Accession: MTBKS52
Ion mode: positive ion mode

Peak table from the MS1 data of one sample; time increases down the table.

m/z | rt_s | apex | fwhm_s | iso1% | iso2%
307.195 | 676 | 4.1e0 | 3 | - | -
441.082 | 676 | 2.0e0 | 6 | - | -
171.997 | 677 | 6.1e0 | 4 | - | -
620.263 | 677 | 4.1e0 | 4 | - | -
469.231 | 677 | 2.5e1 | 5 | - | -
156.982 | 677 | 1.3e1 | 5 | - | -
159.962 | 677 | 7.1e0 | 5 | - | -
102.507 | 677 | 5.1e0 | 6 | - | -
149.981 | 677 | 4.4e0 | 4 | - | -
188.986 | 677 | 3.0e0 | 4 | - | -
176.971 | 677 | 3.0e0 | 5 | - | -
101.509 | 678 | 1.0e1 | 3 | - | -
115.970 | 678 | 2.5e1 | 5 | - | -
100.012 | 678 | 1.5e1 | 6 | - | -
130.009 | 678 | 7.1e0 | 5 | - | -
101.011 | 678 | 7.0e0 | 2 | - | -
151.985 | 678 | 5.1e0 | 5 | - | -
637.234 | 678 | 4.1e0 | 6 | - | -
111.983 | 679 | 1.8e1 | 4 | - | -
147.963 | 679 | 6.1e0 | 4 | - | -
139.032 | 679 | 3.0e0 | 6 | - | -
366.379 | 680 | 1.2e1 | 7 | - | -
126.957 | 680 | 6.1e0 | 4 | - | -
117.959 | 680 | 1.2e1 | 6 | - | -
506.248 | 680 | 3.0e0 | 4 | - | -
101.071 | 681 | 5.1e0 | 4 | - | -
199.985 | 681 | 5.1e0 | 4 | - | -
470.148 | 681 | 3.0e0 | 4 | - | -
614.138 | 681 | 3.0e0 | 5 | - | -
579.284 | 681 | 3.1e1 | 7 | - | -
130.969 | 681 | 3.1e1 | 26 | - | -
353.269 | 681 | 2.8e1 | 6 | - | -
560.185 | 681 | 9.1e0 | 5 | - | -
236.927 | 681 | 6.1e0 | 4 | - | -
109.523 | 681 | 4.1e0 | 6 | - | -
113.015 | 682 | 2.1e1 | 16 | - | -
261.229 | 682 | 6.6e0 | 6 | - | -
108.020 | 682 | 3.0e0 | 5 | - | -
500.253 | 682 | 4.1e0 | 4 | - | -
129.946 | 682 | 4.1e0 | 4 | - | -
